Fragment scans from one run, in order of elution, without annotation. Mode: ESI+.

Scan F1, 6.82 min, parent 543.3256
104.1034(28)
146.9765(17)
184.0672(3)
341.2923(19)
342.2950(2)
443.2367(2)
487.2630(100)
488.2645(9)
506.3414(6)
543.3256(3)

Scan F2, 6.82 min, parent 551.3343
104.1030(6)
155.0033(5)
173.0144(2)
184.0661(10)
367.3074(20)
368.3101(5)
380.3004(3)
447.2729(2)
489.2679(6)
490.2655(2)
506.3432(4)
524.2444(2)
524.3524(3)
551.3367(100)

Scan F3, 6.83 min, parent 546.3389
104.1041(32)
105.1065(2)
146.9772(21)
184.0672(2)
247.1981(2)
291.2243(3)
341.2955(17)
342.2985(5)
443.2417(2)
487.2669(100)
488.2701(19)
489.2719(4)
506.3447(2)
546.3389(13)

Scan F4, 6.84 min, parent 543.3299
104.1040(35)
146.9774(20)
165.0864(3)
180.9517(3)
184.0672(4)
247.1989(5)
291.2230(3)
341.2950(26)
342.2986(5)
443.2404(3)
487.2665(100)
488.2698(11)
506.3452(7)
543.3296(3)

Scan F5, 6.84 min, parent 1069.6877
104.1043(31)
184.0687(3)
487.2655(29)
488.2711(9)
524.3542(9)
538.3688(5)
543.3286(3)
546.3383(100)
547.3418(24)
548.3451(7)
805.5020(3)
1069.6879(13)

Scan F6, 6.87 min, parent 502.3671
105.0685(19)
121.0642(61)
133.0815(35)
147.0797(41)
165.0892(51)
209.1161(29)
247.2017(100)
248.2074(25)
291.2292(56)
315.1738(22)
341.2997(23)
359.2000(53)
361.2688(22)
461.2580(25)

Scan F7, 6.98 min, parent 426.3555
102.9258(7)
121.1007(11)
144.1015(7)
163.1439(9)
184.0707(13)
186.0769(7)
319.1579(9)
323.2237(12)
339.2168(10)
357.2347(10)
367.2797(14)
368.1772(10)
424.1041(8)
426.3546(100)

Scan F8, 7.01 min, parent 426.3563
109.1008(46)
133.0665(25)
144.1001(42)
181.1553(20)
184.0766(24)
185.0827(22)
215.0797(20)
228.0425(22)
256.0121(22)
265.2523(22)
321.2281(27)
367.2870(29)
368.2766(21)
426.3564(100)

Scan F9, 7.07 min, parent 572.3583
104.1050(38)
107.0836(7)
146.9779(45)
184.0699(18)
201.1229(5)
313.2686(7)
367.3114(10)
368.3132(11)
469.2712(7)
513.2856(100)
514.2866(35)
515.2867(8)
533.3761(5)
572.3574(26)

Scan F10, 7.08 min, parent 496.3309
124.9989(16)
155.0050(9)
173.9130(9)
184.0697(100)
185.0711(20)
313.2720(20)
318.8839(9)
324.3220(24)
339.7263(10)
355.3146(74)
356.3205(14)
493.2248(15)
494.2221(11)
496.3286(13)

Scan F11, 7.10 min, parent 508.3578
104.1033(50)
109.0967(5)
124.9954(51)
155.0050(4)
166.0572(16)
181.0189(43)
184.0667(85)
185.0678(6)
240.0914(33)
241.0906(4)
341.2885(6)
367.3057(22)
368.3114(7)
508.3583(100)

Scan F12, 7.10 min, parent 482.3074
61.9642(4)
97.0971(5)
109.0981(4)
131.0871(4)
136.9314(9)
155.0042(7)
198.0444(5)
310.2947(16)
311.3000(6)
338.2791(4)
339.2762(5)
341.2917(100)
342.2987(19)
343.2963(8)

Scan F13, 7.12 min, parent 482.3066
98.9812(8)
151.1401(6)
165.0809(6)
184.0659(10)
267.2547(8)
285.2710(6)
308.2834(5)
310.2984(19)
311.3002(6)
339.2763(8)
341.2910(100)
341.3433(6)
342.2960(22)
343.3001(5)

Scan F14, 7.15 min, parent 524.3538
104.1033(24)
124.9953(10)
155.0046(2)
173.0140(3)
184.0668(100)
185.0713(5)
258.0989(3)
341.2940(16)
342.2964(5)
447.2692(3)
451.1720(3)
506.3409(12)
507.3369(3)
524.3521(19)

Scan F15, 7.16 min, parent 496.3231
104.1024(6)
124.9998(8)
155.0066(7)
184.0661(65)
185.0670(8)
216.0561(6)
324.3141(14)
325.3174(6)
339.2047(6)
355.3072(100)
356.3135(27)
357.3135(7)
478.3060(8)
496.3263(7)

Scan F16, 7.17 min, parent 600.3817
98.9807(9)
104.1048(33)
105.1083(10)
124.9958(12)
181.0225(11)
184.0672(100)
301.1264(16)
341.2928(9)
429.0357(11)
486.0995(9)
541.1586(13)
542.1569(11)
582.3752(11)
600.3804(14)

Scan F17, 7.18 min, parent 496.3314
98.9832(2)
109.0997(5)
111.1135(3)
155.0066(10)
173.0189(3)
184.0693(16)
198.0463(3)
281.2760(3)
299.2838(3)
324.3185(22)
325.3225(8)
355.3139(100)
356.3172(23)
357.3228(8)

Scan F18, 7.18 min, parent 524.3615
104.1050(17)
124.9986(9)
155.0072(5)
184.0697(100)
185.0717(5)
186.0714(3)
258.1032(4)
339.2831(4)
341.2977(17)
342.3031(7)
506.3483(5)
521.3351(4)
522.3433(8)
524.3618(22)

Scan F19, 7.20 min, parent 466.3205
135.1140(7)
155.0083(9)
161.0934(10)
187.0438(5)
294.3102(100)
295.3113(33)
296.3148(5)
312.3188(24)
319.1778(6)
337.1982(5)
392.2867(13)
409.1621(8)
464.3000(13)
466.3173(17)

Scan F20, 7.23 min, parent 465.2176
155.0025(2)
161.0883(3)
184.0688(2)
294.3017(28)
295.3062(6)
309.1077(7)
312.3145(6)
313.3174(4)
392.2731(2)
409.1574(28)
410.1595(5)
463.1972(2)
463.2848(4)
465.2168(100)

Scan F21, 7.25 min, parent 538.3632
104.1023(21)
124.9947(9)
166.0564(3)
184.0652(100)
185.0692(6)
258.0978(4)
355.3053(5)
356.3111(2)
520.3542(8)
538.3628(19)

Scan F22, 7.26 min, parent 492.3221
95.0819(3)
98.9798(3)
109.0945(4)
137.1252(2)
155.0022(11)
184.0648(8)
320.3155(100)
321.3168(23)
322.3260(3)
338.3243(39)
339.3277(9)
418.2864(10)
474.3112(7)
492.3216(10)

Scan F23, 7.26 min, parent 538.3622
104.1023(23)
124.9926(7)
166.0539(3)
184.0643(100)
185.0680(7)
258.0969(3)
355.3029(6)
520.3519(6)
538.3602(22)

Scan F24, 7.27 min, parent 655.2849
181.0147(60)
184.0650(42)
227.0366(25)
283.0957(24)
313.1033(95)
314.1072(20)
369.1643(69)
467.3496(31)
487.1074(21)
543.1658(100)
599.2239(97)
600.2285(33)
653.3911(70)
655.2870(55)

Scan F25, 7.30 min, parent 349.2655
109.0636(6)
123.0763(22)
124.0830(5)
135.0785(6)
179.0083(5)
179.1389(100)
180.1440(23)
181.1449(7)
182.9069(4)
188.1102(5)
193.1498(7)
293.2013(5)
331.2596(8)
349.2646(19)

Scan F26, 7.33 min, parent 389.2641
96.0491(11)
124.9985(11)
185.0914(13)
207.1663(11)
223.0702(12)
243.0792(12)
323.7555(12)
336.3630(24)
354.3727(27)
355.3731(23)
356.3831(12)
371.2561(17)
372.2649(13)
389.2638(100)

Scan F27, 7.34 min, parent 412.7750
124.9995(14)
163.0142(30)
180.9552(12)
184.0701(16)
221.0885(11)
319.1939(68)
320.1982(12)
323.2236(13)
337.2021(100)
338.2077(26)
339.2176(14)
341.2342(16)
355.2182(13)
359.2432(17)

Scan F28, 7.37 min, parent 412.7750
121.0628(17)
133.0640(19)
162.9460(28)
163.0124(51)
165.0916(16)
166.0576(15)
250.1086(16)
319.1936(79)
323.2149(19)
337.2030(100)
338.2053(23)
341.2300(15)
355.2175(23)
359.2458(34)

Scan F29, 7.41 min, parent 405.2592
107.0839(20)
109.1082(13)
133.0671(12)
136.9286(18)
141.9799(12)
184.0724(100)
191.1848(14)
244.1774(14)
264.2651(48)
291.2047(14)
303.2117(16)
343.1919(14)
359.1632(12)
405.2589(86)

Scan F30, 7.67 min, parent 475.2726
123.1130(6)
134.9793(32)
136.9878(4)
139.1084(4)
176.9882(7)
184.0703(4)
209.0145(19)
303.2843(4)
337.2738(5)
341.2998(65)
342.3061(15)
381.2943(12)
443.2490(4)
475.2733(100)

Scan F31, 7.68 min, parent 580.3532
98.9831(12)
106.0472(5)
109.0984(7)
111.1119(4)
155.0073(25)
173.0177(14)
260.0491(4)
321.3090(14)
322.3126(6)
395.3460(100)
396.3485(39)
408.3414(18)
409.3417(6)
475.3095(8)

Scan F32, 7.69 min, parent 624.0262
331.9484(2)
393.9642(3)
413.9707(3)
415.9667(2)
455.9809(2)
475.9863(2)
477.9828(5)
539.9989(11)
558.0085(3)
622.0218(100)
624.0265(3)

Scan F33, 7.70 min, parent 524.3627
98.9822(4)
104.1049(16)
124.9971(11)
161.0928(5)
173.0174(5)
184.0701(100)
185.0725(11)
258.1017(6)
282.1153(4)
339.2923(5)
341.3022(23)
342.3057(7)
354.2970(8)
524.3607(16)

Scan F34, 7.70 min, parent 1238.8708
184.0702(100)
185.0728(6)
605.5482(2)
782.5529(2)
783.5646(2)
786.5901(44)
787.5960(22)
788.5937(6)
789.6051(4)

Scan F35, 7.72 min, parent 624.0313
393.9684(4)
455.9862(2)
475.9917(3)
477.9874(5)
540.0038(13)
558.0144(4)
622.0284(100)
624.0327(3)

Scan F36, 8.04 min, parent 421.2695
98.9845(28)
109.0999(20)
124.9979(26)
152.0186(15)
155.0079(100)
163.0159(48)
166.9969(14)
170.9947(18)
172.9924(15)
184.0724(34)
185.0738(15)
199.0006(18)
334.1690(15)
335.1631(19)

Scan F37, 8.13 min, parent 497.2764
79.9231(11)
112.1397(12)
178.0926(10)
178.1403(10)
184.0741(78)
268.9900(10)
314.3188(11)
322.3480(16)
323.3460(16)
420.3139(15)
441.2124(38)
442.2079(10)
494.3550(10)
497.2751(100)

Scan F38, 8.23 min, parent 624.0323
393.9695(4)
413.9750(3)
415.9708(2)
455.9851(3)
475.9914(3)
477.9872(5)
540.0049(13)
541.0062(2)
558.0145(4)
622.0289(100)
624.0324(3)

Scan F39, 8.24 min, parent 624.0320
393.9687(3)
455.9858(3)
475.9930(3)
477.9870(6)
540.0041(15)
558.0157(4)
622.0289(100)
624.0320(3)

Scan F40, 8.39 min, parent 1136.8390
146.9807(21)
168.0620(4)
184.0722(6)
204.0850(9)
366.1374(6)
524.3124(6)
604.5304(9)
625.5123(26)
626.5200(6)
749.5045(25)
750.5090(15)
808.5790(100)
809.5827(56)
810.5881(14)

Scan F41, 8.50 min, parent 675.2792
167.0842(3)
181.0249(3)
184.0719(100)
185.0764(3)
313.2199(3)
350.3029(6)
351.2554(5)
351.3032(4)
367.1889(7)
409.1730(10)
410.1754(4)
673.2687(3)
673.4183(3)
675.2807(79)

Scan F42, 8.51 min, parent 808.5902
146.9830(100)
147.9867(4)
184.0745(50)
185.0759(3)
465.2415(7)
603.5385(32)
604.5419(11)
625.5207(60)
626.5250(26)
627.5282(5)
749.5154(54)
750.5187(23)
751.5232(5)
808.5898(80)

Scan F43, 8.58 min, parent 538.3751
95.0796(3)
98.9804(4)
109.1000(3)
111.1127(3)
124.0099(3)
155.0077(5)
216.0590(3)
366.3635(18)
367.3634(6)
397.3588(100)
398.3617(28)
399.3637(4)
477.3190(4)
538.3792(4)

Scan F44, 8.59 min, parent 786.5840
124.9964(5)
184.0708(100)
185.0718(13)
786.5818(11)

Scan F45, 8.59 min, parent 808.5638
146.9780(100)
164.9883(2)
184.0682(31)
465.2254(5)
603.5181(24)
604.5215(11)
605.5269(3)
625.5012(60)
626.5033(23)
627.5071(7)
749.4902(49)
750.4943(25)
751.4977(6)
808.5629(87)

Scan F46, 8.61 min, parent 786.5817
124.9962(5)
184.0701(100)
185.0710(15)
786.5787(17)

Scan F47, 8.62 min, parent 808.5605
146.9774(100)
184.0674(35)
263.2289(2)
465.2234(5)
603.5168(26)
604.5189(11)
605.5243(3)
625.4987(67)
626.5024(27)
627.5043(6)
749.4874(49)
750.4904(25)
751.4938(7)
808.5599(87)

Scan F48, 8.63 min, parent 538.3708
95.0819(5)
155.0047(5)
173.0156(7)
184.0660(3)
216.0557(4)
282.2665(4)
300.2756(3)
341.3280(3)
366.3610(14)
367.3629(5)
397.3546(100)
398.3575(23)
399.3589(10)
485.2338(8)

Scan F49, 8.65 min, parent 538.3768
98.9812(10)
99.0277(8)
149.1302(8)
209.1911(7)
216.0573(9)
250.1113(7)
264.2610(12)
270.2721(9)
325.1665(8)
366.3659(27)
397.2857(7)
397.3589(100)
398.3650(44)
399.3680(9)

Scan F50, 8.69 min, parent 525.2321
103.0563(1)
104.1053(3)
124.9976(4)
184.0712(15)
185.0719(3)
199.0379(2)
258.1077(2)
269.2749(2)
339.2878(2)
341.3036(4)
342.3088(3)
391.1614(5)
506.3552(2)
525.2314(100)

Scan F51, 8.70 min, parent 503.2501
119.0843(12)
133.0621(23)
156.0920(8)
171.1151(19)
175.0130(34)
227.0431(59)
239.0444(6)
257.0554(20)
258.0581(6)
283.1055(33)
313.1161(100)
314.1210(15)
369.1776(6)
447.1900(14)

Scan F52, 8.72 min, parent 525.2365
97.0981(2)
104.1055(7)
155.0107(3)
184.0723(28)
185.0755(5)
341.3026(8)
342.3034(2)
350.3755(3)
361.1523(3)
391.1612(7)
392.1665(4)
418.3317(2)
506.3601(3)
525.2356(100)

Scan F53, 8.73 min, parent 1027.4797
138.0508(4)
186.0761(5)
204.0859(14)
205.0869(5)
264.2679(4)
273.2710(4)
495.0932(4)
525.2355(100)
526.2392(33)
527.2421(16)
604.5338(4)
782.5505(4)
809.5730(6)
1027.4663(4)

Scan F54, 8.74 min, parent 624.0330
393.9689(4)
455.9863(3)
475.9918(3)
477.9881(5)
540.0044(11)
558.0145(4)
622.0283(100)

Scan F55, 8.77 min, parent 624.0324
289.9419(2)
331.9534(2)
393.9695(3)
413.9765(3)
415.9713(3)
455.9860(2)
475.9919(4)
477.9890(5)
540.0048(15)
558.0142(4)
622.0287(100)
624.0319(2)

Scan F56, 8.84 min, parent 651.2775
147.1126(26)
184.0692(46)
369.1757(53)
389.0474(67)
393.0848(31)
445.1129(39)
521.1435(53)
577.2054(100)
578.2067(56)
595.2160(50)
596.2207(37)
633.2624(73)
634.2675(34)
651.2769(41)

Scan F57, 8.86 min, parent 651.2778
147.0782(28)
184.0704(100)
369.1841(25)
389.0499(44)
445.1138(22)
521.1441(58)
521.2198(23)
539.1494(25)
577.2076(51)
595.2098(62)
596.2208(28)
633.2698(61)
634.2757(53)
651.2780(72)

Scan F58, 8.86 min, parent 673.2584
133.0685(10)
149.0301(7)
161.0920(7)
184.0735(22)
197.0099(7)
204.0858(14)
252.1795(7)
355.2086(8)
366.1399(10)
369.2205(7)
447.1120(7)
533.4203(8)
632.6749(7)
673.2580(100)

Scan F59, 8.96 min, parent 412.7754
162.9437(14)
163.0167(16)
166.0608(17)
180.9556(14)
184.0744(30)
319.1912(40)
320.1944(17)
323.2240(20)
337.2029(100)
337.2504(15)
338.2039(21)
339.2126(17)
355.2601(12)
359.2413(13)

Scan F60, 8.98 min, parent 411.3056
124.9989(20)
135.9767(12)
163.0133(24)
184.0716(46)
184.0965(12)
264.2669(21)
292.9238(10)
319.1971(29)
337.2022(100)
338.2013(11)
341.2344(23)
355.2126(19)
359.2460(26)
411.3055(72)

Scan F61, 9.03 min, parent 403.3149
95.0862(8)
100.9571(8)
115.9630(14)
117.9601(12)
171.1331(12)
196.1168(8)
199.0253(9)
215.9610(8)
248.9122(8)
271.1425(8)
271.9254(10)
290.9286(8)
353.9648(12)
403.3159(100)

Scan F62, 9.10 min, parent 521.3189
104.1050(8)
137.1325(4)
184.0703(25)
185.0856(4)
198.8501(3)
232.1821(5)
260.8514(3)
308.0993(4)
339.0443(3)
350.3694(6)
409.1794(3)
519.3457(4)
519.4075(8)
521.3173(100)

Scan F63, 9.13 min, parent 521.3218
104.1045(11)
163.0188(5)
181.0999(5)
184.0715(40)
186.9892(5)
255.2334(5)
350.3738(15)
390.0894(6)
439.3939(5)
459.2083(5)
489.7471(6)
497.2361(6)
519.3628(6)
521.3220(100)

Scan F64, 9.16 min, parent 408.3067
136.0726(13)
137.0813(15)
150.0885(19)
159.0477(14)
164.1036(18)
178.1187(35)
184.0727(36)
185.0741(17)
206.1493(34)
221.1728(16)
249.2070(13)
250.1755(100)
264.2692(27)
266.1685(18)

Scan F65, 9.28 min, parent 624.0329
393.9704(3)
413.9756(2)
415.9692(2)
455.9862(3)
475.9931(3)
477.9879(5)
540.0048(13)
558.0143(4)
622.0285(100)
624.0315(2)

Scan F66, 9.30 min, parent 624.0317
393.9691(4)
413.9752(2)
415.9706(2)
455.9859(3)
475.9940(3)
477.9886(6)
540.0044(12)
558.0143(5)
622.0289(100)
624.0311(2)

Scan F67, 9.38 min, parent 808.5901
146.9829(100)
184.0740(30)
263.2380(2)
465.2411(4)
603.5385(22)
604.5408(10)
605.5459(3)
625.5209(61)
626.5237(21)
627.5270(5)
749.5140(46)
750.5175(18)
751.5200(5)
808.5880(67)

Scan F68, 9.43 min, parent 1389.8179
138.0549(9)
168.0663(13)
186.0765(13)
204.0871(100)
205.0916(7)
264.2697(10)
350.1469(13)
366.1427(17)
512.2003(35)
513.2012(7)
518.4948(6)
536.5056(15)
537.5115(8)
698.5591(7)

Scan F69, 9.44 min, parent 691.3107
126.0539(4)
138.0531(10)
168.0659(7)
184.0739(5)
204.0849(8)
260.0128(4)
264.2677(8)
272.2632(4)
282.2827(4)
415.3044(3)
518.4867(4)
536.4988(6)
549.4462(5)
691.3111(100)

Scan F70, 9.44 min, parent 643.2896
111.1400(6)
135.1250(6)
256.1743(5)
264.2705(6)
285.1378(5)
370.1176(6)
386.1933(12)
394.1991(6)
417.6613(7)
578.5992(6)
599.4324(6)
623.3016(6)
641.3509(6)
643.2892(100)

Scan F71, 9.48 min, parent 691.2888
88.0331(7)
111.9405(8)
126.0510(8)
144.0626(8)
168.0624(9)
184.0685(22)
204.0731(7)
204.0929(7)
264.2578(21)
395.2135(8)
479.3101(7)
506.4724(9)
536.4914(7)
691.2883(100)

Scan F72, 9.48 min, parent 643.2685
163.1229(2)
184.0644(8)
206.1855(2)
371.2158(5)
375.1653(3)
377.2336(2)
391.1476(3)
393.1653(3)
424.2959(3)
543.4675(2)
605.8322(2)
623.2932(2)
624.2871(2)
643.2700(100)

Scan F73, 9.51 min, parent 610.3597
98.9764(8)
154.9958(18)
170.9820(8)
173.0093(11)
174.0093(9)
184.0611(17)
267.1122(7)
331.3655(9)
404.7776(8)
416.3767(7)
425.3670(100)
426.3698(24)
438.3583(15)
439.3643(12)

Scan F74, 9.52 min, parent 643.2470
133.0779(2)
161.1279(2)
184.0592(3)
342.0908(2)
375.1418(5)
376.1447(2)
391.1360(2)
436.8936(2)
507.3287(2)
621.1365(2)
623.2804(5)
624.2757(2)
626.6823(2)
643.2466(100)

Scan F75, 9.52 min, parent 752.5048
138.0449(15)
184.0598(65)
203.1635(20)
204.0744(14)
294.2967(14)
307.2788(18)
361.2473(100)
362.2516(36)
392.2689(33)
393.2667(17)
506.3223(13)
611.5008(15)
614.5151(14)
621.2582(17)

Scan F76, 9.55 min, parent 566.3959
95.0841(9)
98.9774(15)
125.0986(11)
155.0058(25)
183.0385(10)
184.0637(11)
216.0550(9)
300.2754(22)
359.2118(12)
395.3965(12)
425.3850(100)
425.4375(13)
426.3855(23)
506.3386(17)

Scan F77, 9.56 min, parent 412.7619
124.9942(13)
162.9602(13)
163.0107(17)
184.0674(18)
199.1449(12)
264.2509(12)
271.1568(12)
319.1810(33)
320.1806(16)
323.2074(15)
331.1543(13)
337.1907(100)
338.1926(25)
355.1971(14)

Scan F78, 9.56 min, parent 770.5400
137.1266(6)
146.9767(9)
164.0022(6)
184.0661(100)
185.0705(8)
194.9937(6)
332.2821(5)
341.2949(8)
627.5150(9)
628.5135(6)
629.5233(31)
629.5900(6)
630.5288(12)
630.6027(5)

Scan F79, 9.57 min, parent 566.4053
121.1021(12)
125.0026(10)
144.0739(11)
155.0036(17)
198.0496(10)
225.0296(12)
300.2776(24)
309.2270(17)
312.3176(12)
394.3938(21)
425.3897(100)
426.3928(69)
427.3906(11)
506.3519(11)

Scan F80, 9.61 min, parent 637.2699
147.1087(9)
184.0624(5)
239.0314(5)
337.0050(30)
338.0094(4)
393.0630(34)
394.0692(6)
469.0929(7)
525.1515(41)
526.1563(12)
581.2108(100)
582.2128(31)
583.2166(6)
637.2707(38)

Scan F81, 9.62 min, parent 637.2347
147.1005(7)
239.0192(7)
336.9864(38)
337.9889(5)
393.0424(33)
394.0452(7)
449.0977(3)
469.0653(9)
525.1219(43)
526.1239(12)
581.1786(100)
582.1807(32)
583.1835(8)
637.2353(31)

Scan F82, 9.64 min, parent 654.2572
184.0539(5)
239.0192(5)
336.9863(21)
393.0432(20)
394.0457(5)
469.0648(6)
525.1211(31)
526.1227(10)
581.1790(100)
582.1813(32)
583.1830(8)
637.2344(82)
638.2379(25)
639.2408(6)

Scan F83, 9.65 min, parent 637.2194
147.0959(8)
239.0131(6)
295.0679(2)
336.9772(40)
337.9795(5)
393.0315(43)
394.0347(6)
469.0523(7)
525.1070(43)
526.1101(11)
581.1630(100)
582.1647(29)
583.1662(6)
637.2174(31)

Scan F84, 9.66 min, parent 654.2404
147.0942(4)
239.0115(3)
336.9772(15)
337.9785(2)
393.0316(23)
469.0532(5)
525.1058(25)
526.1093(7)
581.1617(100)
582.1630(31)
583.1663(6)
637.2161(65)
638.2190(27)
639.2213(7)

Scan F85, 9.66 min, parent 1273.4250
525.1061(3)
581.1624(32)
582.1650(9)
637.2175(100)
638.2199(32)
639.2220(7)

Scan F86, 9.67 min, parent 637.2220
147.0966(9)
239.0135(7)
295.0682(3)
336.9782(41)
337.9806(5)
393.0328(51)
394.0357(9)
469.0533(9)
525.1083(45)
526.1111(11)
581.1649(100)
582.1666(32)
583.1675(6)
637.2189(31)

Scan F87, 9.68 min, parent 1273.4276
525.1073(4)
581.1630(32)
582.1648(10)
637.2186(100)
638.2215(31)
639.2220(7)

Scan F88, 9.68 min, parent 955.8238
336.9765(5)
393.0303(7)
469.0518(2)
525.1070(11)
526.1115(4)
581.1627(74)
582.1655(22)
583.1691(5)
637.2172(100)
638.2204(37)
639.2231(7)
640.2302(2)

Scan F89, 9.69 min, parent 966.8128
184.0466(3)
336.9746(4)
393.0328(7)
525.1080(8)
526.1083(3)
581.1627(49)
582.1654(20)
583.1689(3)
637.2171(96)
638.2198(36)
639.2208(8)
659.1952(100)
660.1980(34)
661.2018(8)

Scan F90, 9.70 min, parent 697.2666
336.9894(3)
393.0473(3)
525.1253(6)
581.1821(19)
582.1857(8)
637.2408(12)
638.2428(4)
659.2203(100)
660.2206(20)
677.2288(2)

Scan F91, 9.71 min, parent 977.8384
184.0550(8)
339.2158(5)
525.1191(3)
581.1830(8)
582.1901(4)
583.1837(3)
637.2408(24)
638.2405(10)
659.2175(100)
659.3289(4)
660.2206(42)
660.3334(3)
661.2235(9)
677.2145(3)

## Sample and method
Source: Homo sapiens
Mass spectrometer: maXis
Preparation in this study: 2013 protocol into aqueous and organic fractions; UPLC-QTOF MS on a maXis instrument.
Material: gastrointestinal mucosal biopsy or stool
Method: organic extract, maXis
Title: Human dataset
Tags: Human, Gastrointestinal tract
